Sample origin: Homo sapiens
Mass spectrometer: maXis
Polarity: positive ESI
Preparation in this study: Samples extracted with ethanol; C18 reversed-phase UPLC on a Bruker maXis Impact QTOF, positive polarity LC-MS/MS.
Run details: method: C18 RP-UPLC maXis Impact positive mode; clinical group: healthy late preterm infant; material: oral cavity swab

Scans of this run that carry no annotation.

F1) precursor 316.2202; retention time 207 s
105.037 35
106.039 3
149.064 100
150.067 11
252.204 5
270.213 7

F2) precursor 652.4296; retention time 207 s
87.047 6
89.063 54
131.074 5
133.090 100
134.093 8
175.101 6
177.117 43
221.144 11
265.172 5
337.114 71
338.117 13
635.402 23
636.406 8
652.430 14

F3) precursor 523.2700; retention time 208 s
70.069 27
116.074 32
120.084 47
136.079 99
215.144 28
217.139 89
233.134 100
245.134 60
261.129 76
263.146 68
267.164 26
360.200 23
408.202 25
523.271 29

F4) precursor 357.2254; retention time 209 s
81.073 15
84.085 11
99.047 21
102.094 19
115.042 22
123.120 41
143.098 57
145.053 28
159.069 59
163.079 10
202.113 74
216.128 100
250.161 14
324.226 10

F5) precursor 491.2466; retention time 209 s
70.069 21
104.056 63
116.074 44
120.084 62
181.102 21
201.111 57
217.138 100
229.107 52
245.135 59
263.147 55
303.094 27
360.201 25
376.178 80
491.249 25

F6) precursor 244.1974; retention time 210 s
86.099 8
95.089 10
130.126 36
142.127 10
170.074 10
170.194 6
172.092 34
180.179 33
198.071 18
198.190 100
199.191 15
200.087 7
216.080 21
227.066 9

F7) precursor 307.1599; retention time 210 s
86.100 6
120.086 4
128.110 8
129.116 3
167.074 4
227.063 4
241.205 5
245.076 8
262.186 3
263.086 10
269.202 3
289.149 7
305.145 14
307.159 100

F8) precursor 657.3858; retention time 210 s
243.092 3
245.075 3
263.090 5
299.089 3
341.167 4
415.176 4
453.223 4
467.203 4
469.224 78
470.223 19
471.239 60
472.242 12
473.224 4
657.385 100

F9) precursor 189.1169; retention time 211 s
69.075 9
79.057 19
83.089 17
91.058 15
97.104 17
102.050 14
107.089 11
115.059 9
125.099 14
129.047 19
130.045 11
131.052 9
147.048 100
175.041 14

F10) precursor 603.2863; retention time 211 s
205.091 4
227.064 6
245.076 24
263.087 52
264.090 5
281.098 4
415.176 100
416.180 21
417.180 4
433.187 5

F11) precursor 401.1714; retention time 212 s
167.074 8
211.099 100
212.104 11
217.091 7
229.098 7
247.110 7
249.097 8
272.158 8
315.095 5
330.121 4
337.171 5
355.180 5
383.174 10

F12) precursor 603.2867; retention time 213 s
227.065 7
245.076 25
263.087 59
264.091 6
281.098 4
415.176 100
416.179 21
417.180 4
433.187 5

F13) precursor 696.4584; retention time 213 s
87.048 9
89.063 61
133.089 100
177.117 42
221.144 10
325.182 9
341.140 10
351.187 11
381.197 8
395.218 15
509.218 10
511.237 39
679.429 24
696.453 10

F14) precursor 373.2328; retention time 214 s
95.089 14
109.105 79
119.089 19
123.083 13
133.105 17
135.120 100
136.124 12
137.100 34
149.136 11
151.116 21
151.152 31
175.153 51
193.164 93
211.175 86

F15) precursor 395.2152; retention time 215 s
86.102 3
107.053 3
109.108 2
149.064 3
153.095 3
175.155 2
193.163 2
245.076 5
263.085 4
376.221 3
378.240 3
393.197 10
393.242 4
395.216 100

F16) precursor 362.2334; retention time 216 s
58.047 10
73.032 42
80.058 12
87.047 16
89.063 100
102.072 16
105.037 49
107.051 9
133.090 47
163.080 71
164.081 14
170.062 8
177.116 14
362.238 9

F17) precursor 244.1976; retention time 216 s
86.100 5
93.073 6
95.089 11
114.131 6
121.104 8
124.115 7
142.127 36
145.104 5
156.143 28
163.117 5
170.195 6
173.101 5
198.191 100
199.194 14

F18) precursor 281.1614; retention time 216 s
98.980 9
105.073 10
107.053 100
108.056 7
121.068 6
133.069 52
134.072 7
145.069 11
147.085 36
159.086 7
161.100 13
187.117 11
207.039 4
225.050 6

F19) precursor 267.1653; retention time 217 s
97.068 21
107.052 34
123.085 35
125.064 46
135.084 26
145.104 29
149.100 52
163.116 24
173.103 19
191.112 32
209.123 56
249.152 31
265.150 41
267.164 100

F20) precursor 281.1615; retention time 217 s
95.051 5
98.979 9
105.074 7
107.053 100
108.056 6
121.068 6
133.069 45
145.069 12
147.085 27
159.083 4
161.099 8
187.117 11
207.037 4
225.049 6

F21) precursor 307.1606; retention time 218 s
99.048 6
105.036 7
120.081 4
123.084 8
125.099 5
133.105 4
149.105 5
161.110 4
173.107 7
244.120 10
289.154 5
290.123 5
305.147 5
307.160 100

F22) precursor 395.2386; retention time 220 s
80.060 14
87.048 16
89.063 87
102.073 17
124.087 25
133.090 100
144.082 16
160.117 19
177.116 42
204.050 19
204.108 17
228.094 12
393.188 17
393.239 15

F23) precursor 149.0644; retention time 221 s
77.043 20
95.053 30
105.038 100
106.041 10
149.064 25

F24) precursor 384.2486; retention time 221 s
105.037 87
106.039 13
137.066 16
149.063 94
167.076 17
176.083 12
179.006 23
185.089 14
197.018 45
215.030 78
230.076 16
267.063 52
282.092 99
285.073 100

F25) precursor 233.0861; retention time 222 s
77.043 16
95.053 22
105.039 96
106.043 23
160.996 15
179.007 38
180.010 14
197.018 72
198.023 33
201.014 22
215.030 100
216.031 47
219.023 27
233.085 69

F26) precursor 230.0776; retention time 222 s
77.043 7
95.053 10
105.038 100
106.041 7
149.065 68
150.068 7
160.996 8
179.007 16
197.019 31
215.030 45

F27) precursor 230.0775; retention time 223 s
77.043 5
95.053 9
105.038 100
106.041 8
149.064 65
150.068 8
160.996 8
163.033 4
179.008 21
197.019 39
215.029 54
216.033 4

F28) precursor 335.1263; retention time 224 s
105.037 92
145.022 8
149.064 21
160.996 10
163.033 22
179.007 22
181.044 14
197.018 39
207.061 15
215.029 57
225.071 9
230.078 100
267.063 38
285.074 54

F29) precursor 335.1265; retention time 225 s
105.037 100
145.022 9
149.064 24
160.996 13
163.033 22
179.007 25
181.044 19
197.018 43
207.061 15
215.029 65
225.072 9
230.077 96
267.062 37
285.074 54

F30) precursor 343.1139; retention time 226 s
105.037 100
106.040 6
111.085 5
149.065 21
149.104 4
163.081 74
164.084 9
181.055 11
212.991 5
215.029 6
228.109 8
239.009 5
265.026 5
283.035 16

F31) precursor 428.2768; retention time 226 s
73.033 36
80.058 25
87.049 16
89.064 100
102.072 24
105.037 23
124.085 17
133.090 73
149.067 10
177.119 19
233.085 43
425.274 12
426.229 9
426.270 14

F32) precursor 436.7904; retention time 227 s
89.063 96
105.037 34
124.085 18
133.090 100
146.099 15
149.064 18
177.117 44
225.154 15
230.077 22
233.084 64
234.088 36
239.005 22
283.035 32
435.251 63

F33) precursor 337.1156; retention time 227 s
105.037 100
120.085 38
149.064 27
163.032 21
176.076 21
179.007 32
197.019 38
215.029 64
230.077 98
267.062 34
285.073 52
321.228 60
335.192 20
337.116 31

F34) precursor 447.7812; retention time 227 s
89.065 49
105.037 14
133.090 57
144.083 14
149.065 35
177.116 28
233.085 100
234.088 52
235.091 44
235.134 12
251.087 16
301.104 10
425.237 12
445.252 17

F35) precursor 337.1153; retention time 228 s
105.038 100
120.085 55
149.065 34
163.032 32
179.007 32
197.019 65
215.029 88
230.077 80
267.062 43
285.072 53
318.215 41
321.228 50
335.194 88
337.114 77

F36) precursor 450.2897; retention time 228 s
58.048 6
73.033 22
80.059 15
87.047 10
89.063 72
102.071 32
105.037 6
111.080 6
124.085 20
133.090 100
149.064 10
177.117 23
233.085 17
447.252 15

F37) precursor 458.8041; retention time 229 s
80.058 11
89.063 80
102.071 21
124.085 19
133.090 100
144.081 11
149.063 11
177.117 43
221.144 8
233.084 41
247.065 9
249.152 9
251.169 53
457.249 13

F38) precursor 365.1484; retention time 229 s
105.038 30
135.084 18
149.064 37
167.076 19
197.016 26
215.030 38
249.155 20
285.072 21
318.218 42
347.192 22
349.209 85
363.191 34
363.228 22
365.148 100

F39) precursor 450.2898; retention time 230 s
73.032 26
80.059 16
89.063 100
102.071 25
105.038 21
124.084 26
133.090 90
149.063 14
177.117 25
233.085 34
237.115 15
257.078 39
275.088 56
447.252 17

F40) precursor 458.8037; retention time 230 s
87.048 11
89.063 77
102.071 16
105.038 14
133.090 75
149.064 16
177.117 32
233.085 100
234.090 16
247.132 11
249.153 48
251.169 45
456.270 13
457.252 14

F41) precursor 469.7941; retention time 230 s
89.063 61
102.070 14
105.039 14
133.090 70
144.081 23
149.064 20
177.118 40
233.086 18
251.091 13
261.117 28
467.243 43
467.275 100
468.241 13
468.275 16

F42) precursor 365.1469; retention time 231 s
105.037 27
135.086 20
149.065 27
160.997 18
179.007 28
197.018 72
215.028 100
233.087 17
267.061 16
285.071 33
348.198 16
349.211 51
363.190 31
365.147 99

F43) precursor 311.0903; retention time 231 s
92.053 20
108.048 36
127.054 4
141.057 4
154.066 10
155.073 8
156.016 41
156.081 100
157.084 7
173.063 7
218.029 8
230.087 4
245.110 12
311.090 19

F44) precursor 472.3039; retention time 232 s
73.033 23
80.058 19
87.048 17
89.063 99
90.067 9
102.071 28
124.084 23
133.090 100
146.098 9
149.064 9
177.118 36
233.085 17
265.151 10
469.288 18

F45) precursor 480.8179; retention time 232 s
73.033 9
80.060 11
89.063 77
102.071 18
124.084 15
133.090 100
134.094 10
144.082 9
155.107 12
177.117 47
197.018 9
215.027 13
285.072 13
479.280 22

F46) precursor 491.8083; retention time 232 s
87.048 8
89.063 83
102.071 12
124.084 12
133.090 100
134.094 9
144.083 32
166.094 19
177.118 53
221.147 18
281.180 11
285.071 10
469.264 14
489.276 9

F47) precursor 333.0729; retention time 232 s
105.037 27
149.064 100
150.067 12
197.017 6
215.028 11
285.074 4
331.216 6
333.070 7

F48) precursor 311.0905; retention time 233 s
92.053 23
108.048 38
127.054 4
141.058 4
154.066 11
155.073 8
156.016 39
156.082 100
157.084 6
173.063 7
218.029 8
230.086 4
245.111 11
311.091 17

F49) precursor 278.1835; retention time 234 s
103.058 10
105.074 8
118.070 10
119.076 33
120.084 39
130.070 14
144.084 7
211.081 9
214.165 29
215.028 9
232.176 100
233.179 16
237.099 6
276.207 6

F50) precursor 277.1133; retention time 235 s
91.059 5
105.075 5
118.067 5
119.078 12
120.084 18
130.069 7
133.103 5
149.101 6
160.117 6
177.120 5
214.166 11
232.178 25
233.180 8
277.114 100

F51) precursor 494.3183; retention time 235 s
73.032 11
80.058 21
87.048 11
89.064 100
102.072 33
124.085 30
133.090 83
146.098 13
177.118 22
233.083 19
283.162 18
285.074 26
303.042 13
491.278 20

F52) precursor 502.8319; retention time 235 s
87.048 12
89.064 70
102.071 22
124.086 13
133.090 100
144.079 11
155.106 10
177.117 44
233.083 12
285.072 11
291.164 11
295.058 14
313.071 10
501.276 10

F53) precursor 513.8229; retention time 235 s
89.063 86
133.090 100
135.121 28
144.081 26
166.096 15
175.152 15
177.117 47
193.165 36
211.175 38
221.145 12
233.087 24
277.115 15
305.145 22
491.283 17

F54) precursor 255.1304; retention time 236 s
95.053 4
105.037 82
105.073 4
106.041 4
121.033 14
123.084 4
149.065 100
150.068 8
151.081 4
169.090 7
179.075 5

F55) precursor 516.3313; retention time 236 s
73.033 11
80.058 15
89.064 68
102.072 22
124.085 22
133.090 100
135.121 17
175.153 10
177.117 26
193.166 17
211.175 16
305.146 34
513.288 10
513.795 11

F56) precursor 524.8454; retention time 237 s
80.058 9
89.063 67
102.071 15
124.085 13
133.090 100
134.093 7
144.082 13
146.098 7
155.105 9
166.098 6
177.117 51
181.055 16
221.144 9
523.293 15

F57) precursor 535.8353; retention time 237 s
89.064 72
102.072 11
124.085 14
133.090 100
134.095 7
144.082 30
155.107 9
166.095 15
177.118 52
188.111 6
221.146 12
325.133 6
533.310 10
534.288 7

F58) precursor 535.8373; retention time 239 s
73.031 8
80.059 14
87.048 10
89.064 71
102.072 32
111.077 9
124.085 27
133.090 100
155.103 12
177.118 37
221.144 8
325.138 8
337.116 11
533.309 9

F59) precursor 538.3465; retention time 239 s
73.032 13
80.059 14
87.048 13
89.064 93
102.072 34
111.077 8
124.085 28
133.090 100
134.094 10
155.104 12
177.118 31
337.118 14
535.302 16
536.306 11

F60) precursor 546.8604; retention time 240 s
87.048 4
89.063 22
102.071 6
124.085 6
133.090 30
144.081 4
155.105 3
177.118 15
221.146 4
233.085 15
335.195 4
337.115 100
338.119 18
545.304 4

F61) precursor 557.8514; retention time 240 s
87.049 13
89.064 84
102.072 12
124.086 16
133.091 100
144.082 44
166.096 22
177.118 79
188.109 12
221.146 20
259.094 21
277.104 32
349.204 13
555.209 13

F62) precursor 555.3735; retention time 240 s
89.064 93
102.072 15
124.085 19
133.090 100
144.082 36
149.066 17
155.106 17
177.118 48
221.144 18
229.161 28
277.106 29
325.117 22
553.318 39
553.353 33

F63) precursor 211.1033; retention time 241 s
77.043 6
95.053 10
105.038 100
106.041 6
149.064 46
150.068 4

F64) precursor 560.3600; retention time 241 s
73.033 11
80.058 17
87.048 18
89.063 78
102.072 35
124.084 23
133.090 100
146.098 9
177.118 33
249.153 16
337.115 60
338.120 11
557.320 12
558.326 11

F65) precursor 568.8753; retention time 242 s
87.047 11
89.064 64
102.071 12
124.085 13
133.090 100
134.094 7
144.082 11
155.105 8
166.095 9
177.117 40
184.079 18
221.145 11
337.118 7
567.322 22

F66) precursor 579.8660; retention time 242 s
89.064 77
102.072 11
124.084 12
133.090 100
144.081 43
166.095 29
177.118 58
188.110 15
221.146 15
267.165 25
337.114 22
577.340 11
578.319 9
578.353 9

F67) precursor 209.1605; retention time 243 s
77.043 5
95.053 10
105.038 100
106.041 3
149.064 46

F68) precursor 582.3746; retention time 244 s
73.034 11
80.058 10
87.048 10
89.064 84
102.071 31
124.085 24
133.090 100
177.118 33
267.164 44
337.116 32
338.119 13
579.366 23
580.325 9
580.365 11

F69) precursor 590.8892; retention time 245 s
87.048 11
89.064 61
102.072 13
107.054 16
124.086 13
133.090 100
144.082 12
166.097 10
177.117 40
221.144 12
307.181 16
337.119 10
365.151 14
589.339 16

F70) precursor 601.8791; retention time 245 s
73.033 8
80.058 10
87.048 9
89.063 62
102.071 21
124.085 22
133.090 100
144.082 19
146.100 12
166.094 17
177.117 46
221.144 12
289.151 10
407.072 8

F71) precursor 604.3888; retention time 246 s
80.059 16
87.047 11
89.063 51
102.071 18
124.084 37
133.091 100
146.099 11
155.106 12
177.118 40
289.154 12
291.168 10
293.180 8
337.116 29
365.148 10

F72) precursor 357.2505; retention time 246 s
84.085 100
105.038 55
129.106 55
130.090 62
133.107 16
147.119 65
149.064 41
154.164 37
163.080 48
165.133 10
193.129 14
321.227 26
355.296 11
357.254 21

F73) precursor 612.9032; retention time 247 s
89.064 68
124.085 14
133.090 100
134.093 8
144.082 14
146.097 10
177.117 42
221.144 11
281.162 20
283.173 9
337.114 14
610.337 9
610.372 8
611.355 21

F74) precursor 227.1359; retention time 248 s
81.075 26
93.075 46
95.053 26
95.089 46
105.038 97
105.073 23
107.054 23
107.089 29
117.074 22
121.069 30
135.122 48
145.105 41
149.065 100
163.117 54

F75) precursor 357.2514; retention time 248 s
84.085 100
95.054 16
105.038 44
111.084 12
129.107 53
130.090 67
133.105 15
135.085 12
137.065 14
147.120 48
163.081 41
321.228 21
355.295 13
357.247 14

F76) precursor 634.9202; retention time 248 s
87.048 12
89.063 60
124.086 19
133.091 100
144.083 16
146.099 9
177.119 38
221.146 12
321.176 10
323.198 15
337.117 10
407.222 13
557.239 11
633.364 17

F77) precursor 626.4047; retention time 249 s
89.064 7
124.084 3
133.090 12
151.045 8
177.118 4
229.164 5
479.010 3
541.028 9
559.038 4
622.056 3
623.056 100
624.059 25

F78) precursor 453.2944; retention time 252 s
89.063 9
105.038 5
121.071 5
133.092 8
177.120 4
233.084 7
247.099 5
301.140 4
433.272 8
435.286 11
436.285 4
450.267 10
451.282 82
453.298 100

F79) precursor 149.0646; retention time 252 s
77.043 23
95.053 23
105.038 100
106.043 10
149.064 14

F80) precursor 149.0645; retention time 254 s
77.043 30
95.053 35
105.039 100
106.041 9
149.064 8

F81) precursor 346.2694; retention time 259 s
105.037 33
123.084 42
125.100 21
127.115 39
131.089 29
149.101 40
155.111 27
163.081 28
165.131 29
189.133 24
211.175 33
275.211 30
293.221 26
302.196 100

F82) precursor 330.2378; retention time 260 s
105.037 20
125.064 16
127.115 6
149.064 100
150.068 5
155.112 5
163.118 8
181.128 6
183.143 4
191.112 10
209.124 48
210.127 5
277.187 4
295.198 6

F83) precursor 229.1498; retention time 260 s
93.075 5
95.056 11
97.073 5
99.045 6
105.037 100
106.041 13
115.056 6
131.088 5
133.104 6
149.064 90
150.068 12
179.007 7
197.017 9
215.029 16

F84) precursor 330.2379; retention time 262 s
105.037 21
125.063 11
127.116 6
149.064 100
149.100 3
150.067 6
163.115 4
181.128 4
191.111 4
209.124 22
210.129 4
295.199 3

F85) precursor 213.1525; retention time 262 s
77.042 7
95.052 11
105.038 100
106.041 10
149.064 41
150.067 6

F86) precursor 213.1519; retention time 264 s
77.043 6
95.053 13
105.037 100
106.040 10
149.064 42
150.067 6

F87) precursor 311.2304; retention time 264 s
91.058 5
105.037 43
107.087 8
121.105 8
123.083 7
125.063 7
125.099 14
131.088 6
133.105 7
135.085 9
137.099 7
149.064 100
151.115 8
153.095 6

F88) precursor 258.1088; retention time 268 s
95.052 5
105.037 100
106.040 13
117.074 5
144.086 6
163.080 48
164.083 6
179.007 7
186.132 10
197.019 8
214.130 8
215.028 21

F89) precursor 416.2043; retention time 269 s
89.064 4
99.048 5
105.037 17
145.053 6
149.064 100
150.067 8
193.091 5
209.123 3
233.111 5
413.252 3

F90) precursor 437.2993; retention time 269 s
123.084 2
149.062 2
163.080 2
187.083 3
272.136 2
417.275 4
418.274 2
419.234 2
419.286 6
434.281 3
435.181 2
435.247 38
435.285 33
437.300 100

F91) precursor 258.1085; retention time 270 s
77.043 4
95.053 3
105.037 100
106.040 9
160.995 6
163.080 46
164.084 6
179.007 17
197.018 27
215.028 39
216.031 4
